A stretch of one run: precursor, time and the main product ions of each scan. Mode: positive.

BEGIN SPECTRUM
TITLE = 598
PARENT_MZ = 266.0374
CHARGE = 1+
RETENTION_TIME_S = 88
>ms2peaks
122.9812=18; 124.9784=16; 137.0595=16; 140.9876=32
164.9887=16; 182.9997=86; 183.9994=38; 184.9966=100
197.0606=17; 241.0481=18
END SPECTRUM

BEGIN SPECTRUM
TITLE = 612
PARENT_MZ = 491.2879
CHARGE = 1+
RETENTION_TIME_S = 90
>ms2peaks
110.0964=67; 137.1022=80; 169.1007=53; 201.0733=44
222.1596=85; 240.1741=99; 306.1387=64; 377.2330=100
411.2223=71; 466.2781=74
END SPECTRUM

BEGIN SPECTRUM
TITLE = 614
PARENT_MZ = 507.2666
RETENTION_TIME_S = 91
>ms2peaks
137.0246=100; 177.0560=49; 212.1000=38; 395.2488=80
397.1957=40; 447.2514=64; 473.2726=55; 489.2779=47
490.3371=44; 491.2944=40
END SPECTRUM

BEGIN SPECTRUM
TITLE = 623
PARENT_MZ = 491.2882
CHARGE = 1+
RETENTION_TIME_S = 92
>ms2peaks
147.1185=49; 241.1756=50; 247.1500=55; 283.1623=50
353.2525=45; 395.2539=45; 411.2229=83; 466.2786=59
473.3337=61; 478.2689=100
END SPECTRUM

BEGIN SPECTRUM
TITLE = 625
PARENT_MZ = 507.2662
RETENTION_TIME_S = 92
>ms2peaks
137.0244=100; 366.2185=47; 383.2431=58; 399.2543=40
413.2471=53; 422.9819=45; 429.2443=76; 447.2615=74
449.2954=41; 459.2545=43
END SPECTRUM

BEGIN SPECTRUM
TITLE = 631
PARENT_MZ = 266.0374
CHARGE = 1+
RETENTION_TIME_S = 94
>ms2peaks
140.9890=26; 141.9893=19; 182.9988=100; 184.0013=67
184.9958=98; 185.9971=20; 186.9994=41; 197.0612=81
213.0548=53; 241.0484=68
END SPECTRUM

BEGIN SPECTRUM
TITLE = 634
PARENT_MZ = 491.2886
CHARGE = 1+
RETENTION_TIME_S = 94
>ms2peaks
147.1176=52; 159.1175=100; 177.0539=54; 187.0778=53
201.0649=51; 408.3026=49; 411.2233=89; 459.1505=57
466.2807=93; 478.2723=87
END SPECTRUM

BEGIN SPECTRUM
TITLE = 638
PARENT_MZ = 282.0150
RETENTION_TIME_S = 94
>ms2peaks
98.9755=100; 105.0685=15; 126.0233=12; 156.9636=12
183.0002=25; 184.9908=12; 198.9784=34; 199.9760=17
202.9996=43; 221.0709=16
END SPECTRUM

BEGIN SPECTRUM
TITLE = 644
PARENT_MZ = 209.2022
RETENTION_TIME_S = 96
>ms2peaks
79.0535=4; 83.0852=5; 84.9950=25; 95.0851=4
98.9756=100; 126.0243=9; 127.1236=48; 209.2026=46
END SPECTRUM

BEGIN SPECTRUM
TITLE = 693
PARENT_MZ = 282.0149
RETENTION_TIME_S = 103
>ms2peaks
98.9772=90; 105.0694=16; 134.0989=17; 142.9877=14
184.9895=37; 198.9814=100; 199.9781=18; 200.9798=28
202.9992=44; 225.0100=16
END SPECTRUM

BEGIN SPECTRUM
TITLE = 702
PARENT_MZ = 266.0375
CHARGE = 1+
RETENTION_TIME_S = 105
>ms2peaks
98.9791=15; 122.9799=17; 140.9880=25; 141.9908=14
142.9867=16; 182.9994=100; 183.9990=25; 184.9955=95
186.9937=33; 213.0578=14
END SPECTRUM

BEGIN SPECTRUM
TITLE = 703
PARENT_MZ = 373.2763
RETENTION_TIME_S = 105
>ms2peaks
133.1018=88; 141.0667=93; 157.1003=70; 159.0805=100
164.1510=77; 228.1504=74; 247.8965=96; 273.1330=95
298.9793=96; 347.2230=70
END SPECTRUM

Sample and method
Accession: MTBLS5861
